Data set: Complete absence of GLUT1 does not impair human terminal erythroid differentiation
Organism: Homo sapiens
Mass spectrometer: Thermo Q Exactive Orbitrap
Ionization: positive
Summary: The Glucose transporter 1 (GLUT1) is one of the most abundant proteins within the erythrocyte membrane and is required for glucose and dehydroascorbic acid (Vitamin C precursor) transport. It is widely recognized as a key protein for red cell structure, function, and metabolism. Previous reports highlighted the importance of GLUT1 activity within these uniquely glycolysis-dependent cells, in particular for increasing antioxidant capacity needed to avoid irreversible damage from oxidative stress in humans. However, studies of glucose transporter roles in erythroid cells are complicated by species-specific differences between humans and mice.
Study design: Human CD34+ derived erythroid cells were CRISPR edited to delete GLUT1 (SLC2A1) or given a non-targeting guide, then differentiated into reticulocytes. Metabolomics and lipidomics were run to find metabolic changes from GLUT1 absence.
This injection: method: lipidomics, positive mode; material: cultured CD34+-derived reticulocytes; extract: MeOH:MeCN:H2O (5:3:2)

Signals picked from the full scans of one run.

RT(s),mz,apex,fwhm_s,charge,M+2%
138,395.3884,8.3e4,5,-,-
138,314.3415,7.5e4,5,-,-
138,842.5168,6.3e4,16,-,-
138,429.0886,6.3e4,5,-,-
138,904.6257,4.7e4,14,-,-
138,842.5526,3.5e4,16,-,-
138,981.2783,2.5e4,10,-,-
139,774.5261,1.0e5,14,1,-
139,857.5152,7.9e4,7,-,-
139,840.5361,2.7e4,5,-,-
139,161.0143,2.4e4,13,-,-
139,253.2161,2.2e4,17,-,-
139,255.1953,2.2e4,14,-,-
140,592.4329,1.9e5,5,-,-
140,770.4955,1.4e5,14,1,-
140,848.6093,1.3e5,7,1,-
140,748.5112,6.0e4,7,-,-
140,870.5479,4.4e4,12,-,-
140,797.5142,3.4e4,13,-,-
140,223.1691,2.5e4,13,-,-
140,375.2124,2.4e4,10,-,-
141,874.6251,1.5e5,8,-,-
141,341.3047,1.5e5,12,-,-
141,688.4542,1.3e5,4,-,-
141,459.2852,1.3e5,6,-,-
141,399.1775,1.1e5,8,-,-
141,567.3433,9.3e4,5,-,-
141,507.2854,9.3e4,6,-,-
141,483.2712,8.2e4,31,-,-
141,715.4883,8.2e4,7,-,-
141,423.2135,7.8e4,8,-,-
141,441.2242,7.7e4,13,-,-
141,826.5565,7.2e4,18,-,-
141,882.5825,5.4e4,14,-,-
141,381.1670,5.1e4,5,-,-
141,433.2541,4.6e4,54,-,-
141,399.2277,4.5e4,5,-,-
141,389.2277,4.0e4,50,-,-
141,880.5669,3.8e4,12,-,-
141,421.2548,3.2e4,20,-,-
141,150.1277,3.0e4,116,-,-
141,397.1410,2.7e4,5,-,-
141,1118.2413,2.5e4,14,-,-
141,267.1590,2.5e4,14,-,-
141,503.2955,2.5e4,8,-,-
141,268.1039,2.4e4,16,-,-
143,249.2533,1.8e5,35,-,-
143,856.5694,1.4e5,14,1,-
143,449.3609,8.5e4,6,-,-
143,263.2689,7.9e4,33,-,-
143,883.5326,7.8e4,4,1,-
143,459.3047,7.0e4,10,-,-
143,743.5693,6.1e4,5,-,-
143,744.5173,4.8e4,13,-,-
143,183.0781,3.5e4,43,-,-
144,816.5371,1.7e5,22,1,-
144,634.4439,6.6e4,10,-,-
145,772.5114,1.7e5,13,1,-
145,814.5211,1.7e5,6,1,-
145,1011.6497,1.3e5,5,1,-
145,601.5182,1.1e5,5,-,-
145,748.5473,6.4e4,14,-,-
145,581.5247,5.9e4,9,-,-
147,746.5314,1.7e5,6,-,-
147,464.3719,1.6e5,4,-,-
147,843.6563,1.5e5,6,-,-
147,365.3200,1.5e5,5,-,-
147,190.0496,1.5e5,4,-,-
147,728.5208,1.5e5,6,1,-
147,139.0388,1.2e5,4,-,-
147,796.5104,8.0e4,17,-,-
147,311.2942,7.5e4,39,-,-
147,850.5206,7.4e4,8,-,-
147,698.4745,7.3e4,12,-,-
147,884.6000,7.0e4,16,-,-
147,730.5361,6.5e4,13,-,-
147,854.5536,5.9e4,31,-,-
147,852.5372,5.9e4,12,-,-
147,261.1802,4.6e4,47,-,-
147,183.1015,4.3e4,95,-,-
147,776.5392,4.0e4,6,-,-
147,448.2693,3.9e4,87,-,-
147,827.5601,3.9e4,13,-,-
147,822.5251,3.7e4,12,-,-
147,980.2774,3.7e4,13,-,-
147,193.1222,3.2e4,39,-,-
147,760.5102,3.0e4,8,-,-
147,139.0753,2.7e4,39,-,-
148,800.5413,1.9e5,14,-,-
148,625.5185,1.4e5,10,-,-
148,475.1301,1.2e5,5,-,-
148,886.6152,1.2e5,13,1,-
148,925.5435,1.1e5,5,-,-
148,399.3463,1.1e5,6,-,-
148,461.3972,7.9e4,8,-,-
148,888.6292,6.3e4,9,-,-
148,872.5637,6.2e4,34,-,-
148,256.1839,6.0e4,66,-,-
148,868.6038,4.7e4,13,-,-
148,829.5760,4.7e4,9,-,-
148,241.1794,4.7e4,6,-,-
148,837.5460,4.6e4,12,-,-
148,627.5316,4.3e4,5,-,-
148,171.1014,3.7e4,105,-,-
148,195.1379,3.7e4,107,-,-
148,283.1749,2.8e4,30,-,-
149,830.5929,1.3e5,12,1,-
149,762.5593,6.2e4,8,-,-
149,161.0142,2.9e4,12,-,-
150,259.1691,1.8e5,6,-,-
150,754.5368,1.6e5,6,1,-
150,717.5528,1.5e5,6,-,-
150,783.5348,1.1e5,21,-,-
150,841.6403,8.5e4,8,-,-
150,405.2993,7.4e4,6,-,-
150,866.5876,3.9e4,10,-,-
150,211.1328,3.6e4,107,-,-
150,251.1852,2.9e4,29,-,-
152,838.5578,1.7e5,13,-,-
152,934.6726,1.3e5,6,-,-
152,626.5215,7.4e4,8,-,-
152,730.5004,6.3e4,10,-,-
153,948.6175,1.8e5,4,1,-
153,794.5294,1.5e5,8,1,-
153,989.6436,1.0e5,9,1,-
153,631.5030,7.4e4,14,-,-
153,829.5409,5.6e4,17,-,-
154,780.5158,1.6e5,12,1,-
154,590.4770,1.2e5,10,-,-
154,810.5620,5.9e4,13,-,-
154,808.5470,5.2e4,19,-,-
156,826.5226,1.7e5,5,-,-
156,784.5465,1.6e5,23,1,-
156,780.5526,8.9e4,10,-,-
156,806.5667,5.2e4,9,-,-
157,566.1755,1.6e5,5,-,-
157,760.5823,1.5e5,12,1,-
157,259.1691,1.4e5,6,-,-
157,734.5326,1.3e5,5,-,-
157,828.5357,1.2e5,15,-,-
157,726.5060,1.1e5,6,-,-
157,463.3776,1.0e5,6,-,-
157,441.2970,9.8e4,8,-,-
157,820.5470,9.2e4,6,-,-
157,762.5977,8.5e4,6,-,-
157,856.6142,6.5e4,13,-,-
157,275.1640,4.3e4,5,-,-
157,870.6197,3.5e4,9,-,-
158,167.1541,1.9e5,74,-,-
158,858.5265,1.7e5,5,-,-
158,337.2733,1.2e5,10,-,-
158,623.5710,6.4e4,6,-,-
158,806.5310,5.0e4,13,-,-
158,361.2733,4.7e4,9,-,-
158,387.2888,4.0e4,8,-,-
158,377.2281,3.8e4,44,-,-
158,179.1065,3.2e4,13,-,-
158,267.1589,2.5e4,9,-,-
158,149.0596,2.4e4,8,-,-
160,859.5303,1.6e5,6,-,-
160,762.5039,1.4e5,18,1,-
160,235.2377,1.3e5,30,-,-
160,732.5166,1.1e5,6,-,-
160,445.3672,1.0e5,9,-,-
160,363.2888,6.4e4,8,-,-
160,864.5762,6.0e4,5,-,-
160,180.1018,5.5e4,80,-,-
160,372.1008,3.9e4,9,-,-
160,181.1697,3.0e4,13,-,-
160,445.2906,3.0e4,14,-,-
161,752.5205,1.6e5,6,-,-
161,717.5529,1.4e5,4,-,-
161,424.4254,1.3e5,4,-,-
161,575.5022,1.0e5,5,-,-
161,812.5769,6.8e4,9,-,-
161,851.5963,6.5e4,12,-,-
161,1300.8240,3.9e4,9,-,-
161,134.1175,2.7e4,14,-,-
162,339.2890,1.4e5,10,-,-
162,786.5985,1.4e5,12,1,-
162,825.6446,9.3e4,6,-,-
162,702.5030,6.6e4,8,-,-
162,796.5835,4.5e4,5,-,-
162,473.2860,4.1e4,84,-,-
162,421.2541,3.6e4,21,-,-
162,225.1595,3.1e4,42,-,-
162,493.3118,3.1e4,10,-,-
162,533.3431,2.9e4,14,-,-
162,359.2171,2.9e4,10,-,-
163,601.5176,1.7e5,5,-,-
163,805.6107,1.6e5,9,-,-
163,886.6603,1.4e5,6,-,-
163,806.5567,1.2e5,5,-,-
163,790.5600,1.2e5,6,-,-
163,868.6512,9.4e4,11,-,-
163,788.6137,7.8e4,6,-,-
163,219.1741,6.9e4,8,-,-
163,769.6072,5.1e4,9,-,-
163,389.3045,4.5e4,8,-,-
163,445.2324,4.4e4,22,-,-
163,373.2330,3.8e4,40,-,-
163,150.1276,3.1e4,17,-,-
163,147.1571,2.7e4,14,-,-
165,1169.7596,1.4e5,6,1,-
165,824.5413,1.4e5,5,-,-
165,886.5545,9.2e4,14,-,-
165,267.1714,2.9e4,15,-,-
166,858.5237,2.0e5,5,-,-
166,651.5330,1.2e5,6,-,-
166,850.5942,1.2e5,14,-,-
166,726.5413,9.7e4,8,-,-
166,415.2436,3.3e4,42,-,-
167,577.5179,1.8e5,6,-,-
167,459.2847,1.3e5,17,1,-
167,771.6233,1.1e5,6,-,-
167,692.5212,1.0e5,6,-,-
167,417.2591,5.6e4,61,-,-
167,1299.8221,5.4e4,5,-,-
167,399.2270,5.1e4,18,-,-
167,403.2436,4.5e4,44,-,-
167,503.2957,3.9e4,18,-,-
167,477.2806,3.6e4,10,-,-
167,445.2543,3.2e4,17,-,-
169,483.4151,1.7e5,5,-,-
169,854.5641,1.4e5,6,-,-
169,425.3617,1.3e5,5,-,-
169,836.6140,1.0e5,10,-,-
169,665.6178,7.0e4,6,-,-
169,435.2701,5.1e4,39,-,-
169,855.6289,5.0e4,8,-,-
169,517.3116,4.3e4,23,-,-
169,274.2736,4.1e4,9,-,-
169,489.2801,3.4e4,18,-,-
170,653.5482,1.8e5,8,-,-
171,489.1453,1.6e5,4,-,-
171,751.5439,1.6e5,10,-,-
171,802.5363,1.5e5,6,-,-
171,870.6648,1.2e5,10,-,-
171,431.0837,1.2e5,9,-,-
171,205.1100,4.4e4,9,-,-
172,1271.8267,2.0e5,6,-,-
172,1265.8175,7.6e4,10,-,-
174,985.2332,5.4e4,12,-,-
175,752.5202,1.8e5,5,1,-
175,756.6084,1.2e5,6,-,-
175,159.0412,9.6e4,18,-,-
175,124.9996,4.7e4,11,-,-
176,241.2159,7.5e4,154,-,-
180,185.0568,1.1e5,14,-,-
181,184.0770,9.5e4,6,-,-
181,304.2996,5.2e4,32,-,-
182,361.2728,2.0e5,11,-,-
182,610.5220,1.3e5,10,-,-
184,842.5994,1.8e5,8,-,-
184,355.0692,5.3e4,15,-,-
185,181.0144,1.5e5,42,-,-
185,429.2396,6.4e4,99,-,-
185,368.4249,4.1e4,18,-,-
186,389.3040,1.2e5,6,-,-
186,888.6417,1.1e5,5,-,-
186,364.2602,1.1e5,8,-,-
187,826.5678,2.0e5,8,-,-
187,263.1701,1.9e5,31,-,-
187,140.9856,1.8e5,51,-,-
187,519.3426,1.4e5,6,-,-
187,158.9723,1.1e5,47,-,-
187,616.1763,8.6e4,28,-,-
187,459.2845,7.8e4,8,-,-
187,637.5537,5.7e4,10,-,-
187,339.2891,3.9e4,10,-,-
189,816.6506,1.8e5,10,-,-
189,260.1167,1.7e5,146,-,-
189,159.0326,8.5e4,45,-,-
189,814.5532,6.2e4,10,-,-
189,260.1538,5.5e4,27,-,-
189,260.0563,5.5e4,17,-,-
190,841.6492,1.4e5,5,-,-
190,279.1478,1.1e5,36,-,-
190,241.0858,7.8e4,23,-,-
190,273.1671,5.1e4,23,-,-
190,186.0795,4.1e4,21,-,-
191,218.0700,4.3e4,38,-,-
192,801.6500,1.0e5,5,-,-
192,217.1049,7.6e4,18,-,-
194,261.1308,5.8e4,20,-,-
194,401.3411,5.4e4,34,-,-
194,205.1104,5.2e4,23,-,-
194,279.1845,2.8e4,18,-,-
194,201.0628,2.4e4,12,-,-
195,313.2735,6.4e4,101,-,-
195,780.5502,6.0e4,13,-,-
195,263.0915,5.9e4,29,-,-
195,176.9831,3.7e4,35,-,-
195,204.1136,3.3e4,13,-,-
195,201.9756,3.2e4,22,-,-
195,184.1807,3.1e4,18,-,-
195,762.5039,2.4e4,11,-,-
196,203.0339,4.8e4,25,-,-
196,244.0605,4.8e4,22,-,-
196,414.2695,4.1e4,40,-,-
196,218.1064,4.0e4,25,-,-
196,221.2223,3.9e4,22,-,-
196,140.9957,3.5e4,28,-,-
196,182.0221,3.3e4,33,-,-
196,247.1136,3.2e4,14,-,-
196,265.1684,2.4e4,11,-,-
198,704.6658,1.8e5,7,-,-
198,466.1452,3.3e4,20,-,-
198,177.0799,3.3e4,21,-,-
198,202.9942,2.5e4,13,-,-
199,484.1556,5.7e4,22,-,-
199,262.1500,4.3e4,37,-,-
199,861.6766,3.9e4,12,-,-
199,204.9951,3.6e4,26,-,-
199,172.9757,3.2e4,25,-,-
200,423.2138,8.3e4,88,1,-
200,500.1294,2.4e4,14,-,-
202,236.0725,3.2e4,25,-,-
202,180.0453,3.1e4,37,-,-
202,222.0649,2.7e4,22,-,-
202,202.9736,2.6e4,16,-,-
203,601.4867,7.5e4,34,1,-
203,261.0881,3.3e4,20,-,-
204,216.9813,4.4e4,35,-,-
206,980.2775,4.8e4,22,-,-
206,236.0122,2.6e4,20,-,-
206,175.9546,2.5e4,20,-,-
207,415.1517,1.2e5,99,-,-
207,483.2718,9.6e4,99,-,-
207,441.1887,3.4e4,34,-,-
207,457.1369,2.9e4,17,-,-
208,363.1565,3.9e4,69,-,-
208,675.5439,2.3e4,14,-,-
208,153.1023,2.3e4,21,-,-
210,218.0099,3.8e4,95,-,-
210,531.2723,2.6e4,31,-,-
211,264.2729,2.1e4,12,-,-
212,397.1410,8.8e4,97,-,-
212,660.6140,6.7e4,20,1,-
212,315.1803,2.1e4,9,-,-
213,442.2282,5.9e4,99,-,-
213,309.2271,2.5e4,8,-,-
213,224.0259,2.4e4,22,-,-
213,399.2268,2.3e4,14,-,-
216,674.6293,4.9e4,21,1,-
216,453.2245,3.1e4,33,-,-
216,756.5522,2.6e4,9,-,-
216,316.2120,2.2e4,9,-,-
217,768.7069,1.7e5,4,-,-
217,727.6813,6.2e4,22,1,-
217,490.2281,4.5e4,91,-,-
217,216.1232,1.9e4,9,-,-
219,764.5219,3.0e4,9,-,-
219,425.3626,2.6e4,27,-,-
219,464.3733,2.5e4,18,-,-
220,471.2138,4.6e4,55,-,-
220,416.1552,2.9e4,33,-,-
221,769.6731,7.3e4,14,1,-
221,769.5927,2.8e4,7,-,-
221,792.5888,2.7e4,12,-,-
221,283.1751,2.6e4,25,-,-
223,489.2247,1.3e5,98,-,-
223,492.4047,1.0e5,82,-,-
223,559.4931,5.0e4,64,1,-
223,420.3187,4.2e4,100,-,-
223,530.9815,3.9e4,54,-,-
223,546.9552,3.5e4,42,-,-
223,464.9524,3.3e4,61,-,-
223,237.0407,2.9e4,25,-,-
223,724.5272,2.8e4,12,-,-
223,226.1437,2.6e4,24,-,-
223,259.1903,2.6e4,10,-,-
223,263.1639,2.2e4,8,-,-
223,398.1444,2.2e4,18,-,-
224,197.1537,3.4e4,93,-,-
224,439.1880,3.3e4,89,-,-
225,181.1223,7.1e4,98,-,-
225,186.9936,4.0e4,78,-,-
225,366.9754,3.3e4,33,-,-
225,753.5612,2.8e4,8,-,-
225,316.1754,2.6e4,24,-,-
225,213.1849,2.5e4,30,-,-
225,394.3472,2.2e4,14,-,-
227,183.0782,7.0e4,98,-,-
227,413.2317,4.3e4,93,-,-
227,142.1420,3.6e4,85,-,-
227,374.2172,3.2e4,78,-,-
227,151.0754,3.0e4,77,-,-
227,420.3317,2.9e4,42,-,-
227,772.6195,2.8e4,9,-,-
227,811.6665,2.7e4,8,-,-
227,797.6228,2.5e4,12,-,-
227,140.1069,2.4e4,9,-,-
227,313.2372,2.4e4,22,-,-
228,420.2459,1.1e5,80,-,-
228,448.9783,4.7e4,81,-,-
228,281.1382,3.4e4,68,-,-
228,235.1328,3.2e4,73,-,-
228,182.1176,2.4e4,17,-,-
229,195.1380,6.4e4,113,-,-
